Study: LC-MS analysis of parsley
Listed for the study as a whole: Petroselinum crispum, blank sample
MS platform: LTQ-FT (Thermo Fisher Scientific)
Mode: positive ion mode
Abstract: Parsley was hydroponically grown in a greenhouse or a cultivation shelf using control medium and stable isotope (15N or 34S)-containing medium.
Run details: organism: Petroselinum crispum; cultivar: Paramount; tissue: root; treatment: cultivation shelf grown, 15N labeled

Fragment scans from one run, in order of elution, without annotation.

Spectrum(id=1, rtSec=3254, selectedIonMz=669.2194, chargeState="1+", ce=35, Mz=[233.053, 307.272, 321.203, 323.315, 335.064, 339.197, 341.256, 384.114, 417.167, 474.981, 521.321, 529.479, 536.855, 539.817, 571.638, 575.059, 580.702, 589.728, 603.093, 621.153, 623.580, 625.462, 627.247, 636.260, 639.409, 650.463, 651.308, 653.288], rel_int=[8, 7, 18, 52, 8, 21, 25, 7, 18, 11, 18, 8, 10, 9, 10, 8, 10, 7, 14, 7, 24, 8, 11, 7, 9, 56, 100, 9])

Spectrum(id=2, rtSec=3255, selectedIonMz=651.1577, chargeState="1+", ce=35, Mz=[271.099, 433.098, 475.234, 519.172, 565.226], rel_int=[100, 4, 4, 66, 4])

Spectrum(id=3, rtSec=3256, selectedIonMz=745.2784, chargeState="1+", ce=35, Mz=[417.263, 547.360, 579.352, 597.298, 709.342, 727.337, 728.350], rel_int=[4, 4, 5, 13, 30, 100, 4])

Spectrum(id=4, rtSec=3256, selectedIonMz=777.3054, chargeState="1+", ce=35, Mz=[575.359, 593.392, 611.329, 628.769, 629.468, 647.357, 723.256, 740.466, 741.313, 758.497, 759.310], rel_int=[5, 6, 19, 5, 10, 4, 8, 10, 44, 27, 100])

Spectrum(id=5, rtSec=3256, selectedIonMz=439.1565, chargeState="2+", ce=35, Mz=[311.179, 322.969, 365.587, 366.234, 374.569, 375.211, 401.609, 402.301, 421.419, 430.614, 569.250], rel_int=[10, 5, 100, 39, 25, 18, 8, 3, 4, 8, 3])

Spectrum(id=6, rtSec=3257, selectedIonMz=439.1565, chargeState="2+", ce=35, Mz=[311.213, 322.218, 365.281, 374.254, 401.140, 430.347, 567.222], rel_int=[7, 3, 100, 24, 8, 6, 3])

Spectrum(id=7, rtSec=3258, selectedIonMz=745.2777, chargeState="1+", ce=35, Mz=[417.293, 547.387, 579.379, 597.336, 709.377, 727.357], rel_int=[4, 5, 5, 13, 31, 100])

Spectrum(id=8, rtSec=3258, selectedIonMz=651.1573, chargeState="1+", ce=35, Mz=[271.098, 433.200, 475.316, 519.167, 565.121], rel_int=[100, 6, 4, 67, 5])

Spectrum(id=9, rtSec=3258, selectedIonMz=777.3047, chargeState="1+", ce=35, Mz=[575.369, 593.439, 611.334, 629.340, 705.278, 723.251, 740.487, 741.352, 758.361, 759.350], rel_int=[4, 5, 19, 12, 3, 6, 8, 39, 22, 100])

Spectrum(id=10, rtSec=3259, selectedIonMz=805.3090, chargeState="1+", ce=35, Mz=[271.148, 511.348, 519.276, 535.255, 553.355, 563.331, 580.364, 581.258, 599.296, 621.397, 638.335, 639.281, 656.457, 657.319, 674.474, 675.317, 711.324, 729.294, 769.418, 786.335, 787.427], rel_int=[5, 3, 5, 11, 20, 29, 12, 70, 14, 3, 3, 22, 30, 100, 17, 51, 7, 9, 4, 11, 44])

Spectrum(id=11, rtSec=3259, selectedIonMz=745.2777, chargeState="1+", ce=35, Mz=[580.391, 597.547, 598.371, 599.425, 710.290, 711.419, 728.284, 729.354], rel_int=[4, 3, 12, 3, 30, 8, 100, 23])

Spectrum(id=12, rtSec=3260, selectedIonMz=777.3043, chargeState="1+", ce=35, Mz=[575.359, 593.446, 611.241, 629.359, 647.374, 723.343, 740.493, 741.334, 758.406, 759.268], rel_int=[5, 5, 20, 15, 4, 6, 11, 49, 27, 100])

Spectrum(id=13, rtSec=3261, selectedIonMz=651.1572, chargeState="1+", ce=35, Mz=[271.094, 433.118, 475.231, 519.188, 565.224], rel_int=[100, 5, 4, 65, 5])

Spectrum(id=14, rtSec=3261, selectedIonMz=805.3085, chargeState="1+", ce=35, Mz=[271.161, 511.283, 519.169, 535.201, 553.263, 563.226, 580.363, 581.336, 599.244, 638.284, 639.333, 656.422, 657.313, 674.474, 675.281, 711.357, 729.372, 769.372, 786.459, 787.417], rel_int=[6, 5, 5, 11, 20, 25, 11, 62, 11, 4, 20, 27, 100, 19, 47, 8, 9, 5, 15, 38])

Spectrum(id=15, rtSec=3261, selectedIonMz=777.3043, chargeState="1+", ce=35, Mz=[575.339, 593.320, 611.366, 629.317, 647.156, 723.394, 741.279, 742.383, 759.250, 760.355], rel_int=[4, 5, 14, 11, 4, 7, 45, 6, 100, 15])

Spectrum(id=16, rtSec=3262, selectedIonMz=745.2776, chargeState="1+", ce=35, Mz=[580.420, 598.374, 710.326, 711.461, 728.316, 729.405], rel_int=[4, 10, 29, 7, 100, 23])

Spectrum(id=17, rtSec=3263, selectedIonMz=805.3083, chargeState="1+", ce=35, Mz=[271.201, 511.208, 519.237, 535.173, 552.453, 553.294, 562.411, 563.328, 580.290, 581.261, 599.200, 638.229, 639.233, 656.521, 657.359, 658.266, 674.457, 675.383, 711.394, 728.742, 729.460, 769.275, 786.345, 787.399], rel_int=[4, 4, 7, 11, 4, 18, 3, 21, 12, 71, 16, 4, 24, 38, 100, 4, 17, 50, 8, 3, 9, 5, 12, 47])

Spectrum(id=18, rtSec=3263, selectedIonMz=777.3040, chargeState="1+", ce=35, Mz=[593.295, 611.310, 629.331, 647.214, 723.334, 741.318, 742.449, 759.221, 760.409], rel_int=[4, 14, 11, 4, 6, 41, 5, 100, 13])

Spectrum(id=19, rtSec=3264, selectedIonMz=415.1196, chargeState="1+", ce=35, Mz=[190.996, 207.122, 208.990, 241.019, 265.151, 329.198, 369.109, 379.086, 397.042], rel_int=[4, 16, 14, 23, 6, 5, 29, 10, 100])

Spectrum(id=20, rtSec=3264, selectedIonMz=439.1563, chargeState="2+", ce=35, Mz=[311.123, 365.777, 374.547, 375.191, 401.584, 402.209, 430.664, 569.162], rel_int=[10, 100, 21, 12, 11, 3, 7, 3])

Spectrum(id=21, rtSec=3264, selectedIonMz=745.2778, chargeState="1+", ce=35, Mz=[580.424, 598.332, 710.321, 711.409, 728.329, 729.327], rel_int=[5, 11, 29, 8, 100, 23])

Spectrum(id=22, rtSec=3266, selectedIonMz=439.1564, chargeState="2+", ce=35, Mz=[311.128, 322.013, 365.101, 365.816, 374.073, 401.137, 429.642, 430.328, 567.306, 595.288, 599.333], rel_int=[9, 4, 100, 4, 25, 13, 3, 6, 5, 4, 3])

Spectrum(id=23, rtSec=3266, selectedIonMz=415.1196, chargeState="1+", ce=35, Mz=[190.997, 207.075, 208.949, 240.962, 265.129, 329.231, 369.059, 379.120, 397.052], rel_int=[4, 15, 12, 26, 6, 6, 29, 11, 100])

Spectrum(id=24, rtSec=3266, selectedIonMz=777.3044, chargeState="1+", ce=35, Mz=[575.346, 593.336, 611.365, 612.353, 629.335, 647.234, 723.345, 741.337, 742.411, 759.260, 760.289], rel_int=[3, 5, 14, 4, 11, 4, 5, 38, 10, 100, 20])

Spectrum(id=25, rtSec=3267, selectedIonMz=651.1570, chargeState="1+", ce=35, Mz=[271.061, 272.099, 433.109, 475.135, 519.151, 520.127, 565.253], rel_int=[100, 27, 5, 4, 61, 30, 6])

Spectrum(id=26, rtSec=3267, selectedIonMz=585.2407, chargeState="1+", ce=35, Mz=[273.173, 277.220, 297.224, 311.085, 351.141, 391.293, 419.271, 436.738, 437.356, 454.505, 455.296, 509.448, 548.357, 549.369, 566.541, 567.401], rel_int=[3, 8, 10, 4, 7, 6, 22, 44, 97, 11, 26, 16, 3, 7, 19, 100])

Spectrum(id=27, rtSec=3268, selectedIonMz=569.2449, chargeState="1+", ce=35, Mz=[389.225, 551.344], rel_int=[100, 4])

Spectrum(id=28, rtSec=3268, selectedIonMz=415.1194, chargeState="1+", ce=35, Mz=[162.912, 191.027, 207.063, 208.984, 241.065, 265.175, 283.146, 329.140, 369.183, 379.109, 397.013], rel_int=[3, 4, 16, 15, 22, 6, 3, 6, 24, 12, 100])

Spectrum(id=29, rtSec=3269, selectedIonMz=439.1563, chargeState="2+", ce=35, Mz=[311.117, 322.073, 365.092, 374.042, 401.114, 430.238, 567.309, 595.341, 599.427], rel_int=[9, 3, 100, 23, 12, 5, 5, 3, 4])

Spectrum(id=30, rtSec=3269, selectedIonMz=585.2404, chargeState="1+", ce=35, Mz=[277.236, 297.245, 391.238, 419.333, 437.138, 454.392, 455.250, 508.865, 509.470, 549.371, 566.429, 567.392], rel_int=[5, 6, 8, 10, 100, 5, 20, 3, 13, 7, 14, 56])

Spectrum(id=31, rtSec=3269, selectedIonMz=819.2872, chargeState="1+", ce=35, Mz=[271.157, 519.270, 567.279, 595.256, 612.561, 613.288, 652.565, 653.349, 670.267, 671.298, 688.403, 689.345, 725.340, 743.385, 800.520, 801.435], rel_int=[4, 6, 4, 11, 3, 14, 3, 9, 10, 64, 28, 100, 4, 7, 27, 54])

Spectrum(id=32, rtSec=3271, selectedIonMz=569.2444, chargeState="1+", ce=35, Mz=[388.672, 389.309, 551.425], rel_int=[8, 100, 3])

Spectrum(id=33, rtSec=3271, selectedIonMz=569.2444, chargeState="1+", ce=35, Mz=[389.281, 390.279, 551.318], rel_int=[100, 23, 3])

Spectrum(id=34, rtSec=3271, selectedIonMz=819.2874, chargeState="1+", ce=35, Mz=[271.109, 519.324, 567.443, 595.313, 612.645, 613.364, 653.335, 670.458, 671.327, 688.253, 689.264, 725.272, 743.392, 800.416, 801.419], rel_int=[4, 6, 4, 11, 5, 12, 9, 12, 55, 23, 100, 5, 7, 16, 55])

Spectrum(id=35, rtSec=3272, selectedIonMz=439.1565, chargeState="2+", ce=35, Mz=[311.137, 322.037, 365.069, 365.807, 374.064, 401.065, 429.580, 430.346, 567.094, 595.296], rel_int=[10, 3, 100, 4, 24, 11, 4, 4, 6, 4])

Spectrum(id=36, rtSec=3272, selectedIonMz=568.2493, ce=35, Mz=[388.310, 389.305], rel_int=[25, 100])

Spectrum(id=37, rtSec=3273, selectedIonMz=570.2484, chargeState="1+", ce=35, Mz=[389.271, 390.301, 551.325], rel_int=[100, 23, 3])

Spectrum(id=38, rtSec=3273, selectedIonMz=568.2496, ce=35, Mz=[388.348, 389.312, 550.350], rel_int=[29, 100, 3])

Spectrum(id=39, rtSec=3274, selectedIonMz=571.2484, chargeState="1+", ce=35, Mz=[389.299, 390.307, 391.297, 552.314], rel_int=[49, 100, 17, 4])

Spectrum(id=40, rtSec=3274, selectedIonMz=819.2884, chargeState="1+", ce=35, Mz=[271.117, 519.276, 567.410, 595.240, 613.344, 653.366, 670.599, 671.375, 688.419, 689.301, 725.455, 743.403, 800.305, 801.338], rel_int=[4, 5, 4, 9, 17, 10, 15, 50, 30, 100, 4, 6, 15, 54])

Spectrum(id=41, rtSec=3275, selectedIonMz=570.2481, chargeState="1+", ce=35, Mz=[389.290, 390.290, 551.320], rel_int=[100, 24, 3])

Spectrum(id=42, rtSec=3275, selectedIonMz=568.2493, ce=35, Mz=[388.330, 389.292], rel_int=[28, 100])

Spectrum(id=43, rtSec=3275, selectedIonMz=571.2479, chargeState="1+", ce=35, Mz=[389.314, 390.279, 391.312, 552.327], rel_int=[57, 100, 22, 4])

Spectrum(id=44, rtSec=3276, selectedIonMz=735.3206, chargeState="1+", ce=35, Mz=[259.150, 277.258, 438.529, 439.374, 457.268, 475.347, 623.407, 641.404, 659.472, 698.488, 699.359, 716.568, 717.386], rel_int=[4, 9, 5, 28, 17, 6, 4, 5, 8, 5, 25, 29, 100])

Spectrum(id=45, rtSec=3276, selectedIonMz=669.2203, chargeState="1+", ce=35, Mz=[291.138, 295.285, 307.245, 323.223, 339.386, 341.269, 347.407, 374.340, 376.433, 403.461, 431.271, 445.041, 447.376, 471.720, 473.271, 489.267, 501.431, 562.152, 603.464, 604.308, 621.091, 623.690, 638.807, 641.604, 650.655, 651.341, 653.420, 660.119], rel_int=[23, 9, 18, 100, 22, 23, 11, 7, 7, 8, 13, 10, 8, 14, 7, 9, 22, 10, 15, 8, 32, 10, 18, 13, 33, 77, 16, 12])

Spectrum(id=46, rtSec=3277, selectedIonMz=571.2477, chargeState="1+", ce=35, Mz=[389.288, 390.285, 391.311, 552.345], rel_int=[58, 100, 24, 4])

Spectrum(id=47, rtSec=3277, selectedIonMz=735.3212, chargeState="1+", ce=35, Mz=[259.075, 277.244, 438.525, 439.293, 457.209, 475.416, 623.423, 641.493, 659.450, 698.605, 699.390, 716.533, 717.381], rel_int=[5, 10, 4, 30, 19, 7, 4, 4, 9, 6, 24, 28, 100])

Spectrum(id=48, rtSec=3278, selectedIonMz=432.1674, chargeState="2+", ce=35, Mz=[130.967, 147.060, 181.034, 277.202, 293.088, 311.211, 315.191, 320.254, 329.094, 335.192, 357.586, 358.251, 367.075, 394.036, 422.555, 423.227, 553.302, 585.169, 587.320, 603.385], rel_int=[7, 6, 4, 6, 14, 5, 9, 3, 10, 4, 15, 46, 100, 22, 6, 14, 11, 8, 18, 10])

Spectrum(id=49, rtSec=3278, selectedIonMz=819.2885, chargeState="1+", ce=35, Mz=[614.229, 615.319, 654.387, 671.465, 672.341, 673.381, 689.401, 690.250, 691.306, 726.303, 744.360, 785.311, 802.363, 803.361], rel_int=[7, 4, 4, 5, 27, 23, 14, 57, 29, 3, 4, 5, 54, 100])

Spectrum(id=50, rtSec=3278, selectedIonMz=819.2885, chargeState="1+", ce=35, Mz=[519.282, 595.299, 613.268, 614.221, 653.302, 671.293, 672.334, 689.235, 690.314, 743.269, 801.308, 802.420], rel_int=[3, 7, 13, 4, 6, 43, 13, 100, 22, 5, 44, 26])

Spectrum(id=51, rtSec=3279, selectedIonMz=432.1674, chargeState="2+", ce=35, Mz=[131.007, 147.018, 181.111, 277.072, 293.113, 302.129, 311.192, 315.048, 329.187, 335.101, 358.112, 367.113, 367.880, 394.110, 423.104, 553.366, 585.325, 586.395, 587.281, 603.337, 733.412], rel_int=[6, 5, 5, 6, 11, 3, 5, 8, 13, 5, 63, 100, 3, 26, 20, 9, 6, 4, 19, 11, 3])
